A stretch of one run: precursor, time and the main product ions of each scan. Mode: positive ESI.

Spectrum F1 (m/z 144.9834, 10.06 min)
++++ (above 70% of base peak): [121.968]
++ (10-30%): [144.984	131.962]

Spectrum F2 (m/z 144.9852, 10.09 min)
++++ (above 70% of base peak): [121.966]
++ (10-30%): [131.961]

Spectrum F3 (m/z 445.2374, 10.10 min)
++++ (above 70% of base peak): [445.244]
+++ (30-70%): [443.297]
++ (10-30%): [399.233]
+ (below 10%): [417.244	399.732	305.161	262.236	227.072	204.142]

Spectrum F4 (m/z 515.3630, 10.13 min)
++++ (above 70% of base peak): [515.356]
+ (below 10%): [513.465	513.353	479.320	469.376	468.346	445.225	427.264	411.282	311.123	299.073	283.257	253.061	245.152	222.135	217.835	210.122	195.071	109.099	80.945]

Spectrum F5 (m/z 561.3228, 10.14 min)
++++ (above 70% of base peak): [561.322	559.377]
++ (10-30%): [559.522	479.316]
+ (below 10%): [559.267	558.401	542.464	539.339	518.244	515.317	505.318	480.987	480.314	475.036	458.276	433.288	359.005	320.100	310.314	309.321	282.266	281.294	267.195	231.797	222.183	178.122	171.113	124.086]

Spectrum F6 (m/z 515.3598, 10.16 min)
++++ (above 70% of base peak): [515.358]
+ (below 10%): [513.511	512.466	512.435	479.314	469.322	468.340	461.271	344.938	274.812	274.272	268.145	177.092	140.074	79.021]

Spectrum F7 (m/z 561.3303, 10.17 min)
++++ (above 70% of base peak): [561.323]
+++ (30-70%): [559.381]
++ (10-30%): [559.515	559.240]
+ (below 10%): [559.619	559.314	559.281	558.376	523.037	515.306	513.357	490.982	479.340	458.258	457.272	445.451	436.236	399.233	336.227	310.310	307.320	304.260	282.280	281.296	229.186	214.162	132.986	124.086]

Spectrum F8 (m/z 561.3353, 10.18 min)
++++ (above 70% of base peak): [559.387]
++ (10-30%): [559.523	516.323]
+ (below 10%): [558.982	558.571	544.510	538.326	519.270	519.137	503.328	458.280	457.281	415.324	394.265	330.728	310.325	282.312	214.137	193.117	165.095	124.086]

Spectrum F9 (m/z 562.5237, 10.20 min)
++++ (above 70% of base peak): [559.378]
+++ (30-70%): [559.528	310.309	282.286]
++ (10-30%): [562.518	560.525	560.389	547.085	542.987	515.311	515.272	479.321]
+ (below 10%): [560.485	559.864	559.329	521.977	519.274	506.968	463.201	445.252	435.188	375.167	311.294	309.280	228.987	175.145	154.063	130.060]

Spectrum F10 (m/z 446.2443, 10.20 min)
++++ (above 70% of base peak): [446.246]
+++ (30-70%): [399.242]
++ (10-30%): [444.303	443.297	443.247	422.980	404.970	403.107	400.237	381.100	379.164	123.114]

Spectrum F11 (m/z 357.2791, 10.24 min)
++++ (above 70% of base peak): [357.274]
++ (10-30%): [355.241	243.184]
+ (below 10%): [355.278	314.840	311.188	290.966	286.985	275.164	262.187	247.166	221.155	215.143	209.154	201.168	193.126	189.162	175.146	161.135	144.090	135.117	128.066	109.102	107.088	105.072	95.083	78.008	77.008]

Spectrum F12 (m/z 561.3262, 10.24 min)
++++ (above 70% of base peak): [561.325	559.383]
+++ (30-70%): [559.519]
++ (10-30%): [559.442	516.325	457.272]
+ (below 10%): [559.326	559.273	558.394	519.276	515.318	484.182	480.331	473.255	417.828	417.244	415.231	411.263	333.202	327.338	312.294	310.298	278.219	268.148	216.918	183.095	129.063	87.045]

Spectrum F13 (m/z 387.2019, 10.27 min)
++++ (above 70% of base peak): [387.201]
++ (10-30%): [385.293	385.267]
+ (below 10%): [369.209	341.184	220.065	133.082	118.084]

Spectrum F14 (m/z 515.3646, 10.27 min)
++++ (above 70% of base peak): [515.357]
++ (10-30%): [513.400	513.345	513.203	512.517	512.399	469.309	311.133	280.133	239.110	89.064]
+ (below 10%): [495.351	470.350	457.343	414.258	397.089	373.172	344.097	313.079	248.917]

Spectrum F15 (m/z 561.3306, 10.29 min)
++++ (above 70% of base peak): [559.519	559.383]
++ (10-30%): [559.456	559.188	559.006	542.411	515.324	497.010	479.326	458.284	444.322	407.758	401.216	391.132	371.232	356.932	333.853	328.152	282.270	265.249	261.115	245.229	236.250	205.036	87.041]
+ (below 10%): [541.414	450.218]

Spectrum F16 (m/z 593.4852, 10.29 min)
++++ (above 70% of base peak): [593.479]
++ (10-30%): [591.383]
+ (below 10%): [591.534	591.444	590.538	590.471	590.416	590.355	590.059	586.670	565.298	562.991	555.161	551.443	545.363	537.195	479.331	429.004	427.303	417.204	414.343	329.322	311.311	310.308	300.193	296.263	262.250	217.103]

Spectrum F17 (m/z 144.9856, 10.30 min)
++++ (above 70% of base peak): [121.967]
++ (10-30%): [144.982	131.963]

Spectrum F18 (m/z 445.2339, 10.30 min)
++++ (above 70% of base peak): [443.322]
+++ (30-70%): [410.026	399.233	277.060	220.137	190.026	165.130]
++ (10-30%): [341.190	297.156	291.095]

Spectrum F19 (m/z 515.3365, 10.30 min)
++++ (above 70% of base peak): [513.461	513.398	512.452	512.393	411.266	327.208	287.279]
+++ (30-70%): [513.356	479.316	458.338	409.386	304.148	241.245	181.119	179.170	151.077]

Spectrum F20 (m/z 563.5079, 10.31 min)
++++ (above 70% of base peak): [561.328]
++ (10-30%): [560.387	515.323	310.310	282.279]
+ (below 10%): [561.514	561.264	560.540	504.287	479.321	469.283	460.132	396.286	327.340	309.340	309.181	299.313	283.266	281.247	267.078	265.254	264.249	263.181	221.226	151.113	148.118	125.136	97.100]

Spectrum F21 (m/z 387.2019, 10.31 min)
++++ (above 70% of base peak): [387.200]
++ (10-30%): [385.253	341.190]
+ (below 10%): [385.292	385.183	304.988	158.970	140.063]

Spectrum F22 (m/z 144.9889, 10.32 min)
++++ (above 70% of base peak): [121.966]
++ (10-30%): [131.962]
+ (below 10%): [122.970]

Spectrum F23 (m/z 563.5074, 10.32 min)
++++ (above 70% of base peak): [561.327]
++ (10-30%): [560.524	560.387	282.282]
+ (below 10%): [561.523	561.135	560.490	545.490	516.318	515.327	453.177	367.366	328.349	327.342	313.207	310.311	309.277	281.262	280.262	269.304	264.247	263.238	246.230	208.001	125.132	121.104	97.100	80.948]

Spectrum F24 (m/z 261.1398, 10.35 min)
++++ (above 70% of base peak): [238.876]

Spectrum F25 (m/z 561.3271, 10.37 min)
++++ (above 70% of base peak): [561.327	559.379]
++ (10-30%): [559.521	515.310]
+ (below 10%): [559.601	559.318	558.415	543.465	527.473	495.536	487.401	487.323	457.323	457.269	398.387	310.305	171.142	125.066	124.086	119.087	92.949]

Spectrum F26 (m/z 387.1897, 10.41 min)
++++ (above 70% of base peak): [385.252]
+++ (30-70%): [341.196	335.189]
++ (10-30%): [385.298	342.203	337.709	319.152	161.007	139.981]

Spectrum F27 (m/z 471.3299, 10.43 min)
++++ (above 70% of base peak): [471.328]
++ (10-30%): [427.211	283.168	188.080]
+ (below 10%): [469.365	469.033	468.527	468.404	454.330	408.949	385.177	362.183	341.104	301.181	225.113	216.918	185.083	115.075	101.072	98.107]

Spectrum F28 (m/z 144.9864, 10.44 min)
++++ (above 70% of base peak): [121.967]
++ (10-30%): [144.982	131.962]

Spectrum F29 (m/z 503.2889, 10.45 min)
++++ (above 70% of base peak): [503.282]
++ (10-30%): [501.371	501.303]
+ (below 10%): [501.342	501.252	500.502	500.352	490.874	487.276	461.938	458.280	457.286	446.245	444.912	433.204	422.245	362.184	311.147	302.293	295.056	293.179	204.181	193.050]

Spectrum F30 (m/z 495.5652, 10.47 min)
++++ (above 70% of base peak): [495.569]
++ (10-30%): [493.221	457.342	440.169	87.045]
+ (below 10%): [493.848	493.311	490.395	473.947	454.970	453.346	438.196	370.287	341.304	312.140	284.959	267.165	242.285	129.057	98.981]

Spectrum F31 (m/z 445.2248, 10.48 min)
++++ (above 70% of base peak): [443.304]
+++ (30-70%): [442.436	400.257	399.247	341.187	117.069]
++ (10-30%): [431.779	425.304	399.204	390.717	371.195	341.045	311.139	301.191	295.177	89.061]

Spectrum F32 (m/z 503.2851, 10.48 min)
++++ (above 70% of base peak): [503.281]
++ (10-30%): [501.378	458.271	189.050]
+ (below 10%): [501.470	501.299	501.196	500.956	500.459	500.359	499.936	457.284	457.247	445.238	436.046	400.248	400.194	89.058]

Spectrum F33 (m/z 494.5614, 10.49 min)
++++ (above 70% of base peak): [492.541	491.294	437.245	98.985	84.082]
+++ (30-70%): [492.347	489.803	414.984	381.798	343.812	314.819	283.252	243.996	131.087	89.058]

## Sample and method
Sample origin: Homo sapiens
MS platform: maXis
Study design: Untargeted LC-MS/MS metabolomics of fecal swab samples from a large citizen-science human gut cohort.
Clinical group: unhealthy (not otherwise specified)
Material: feces
Extract: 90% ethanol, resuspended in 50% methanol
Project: AmericanGut3K dataset
Tags: Fecal
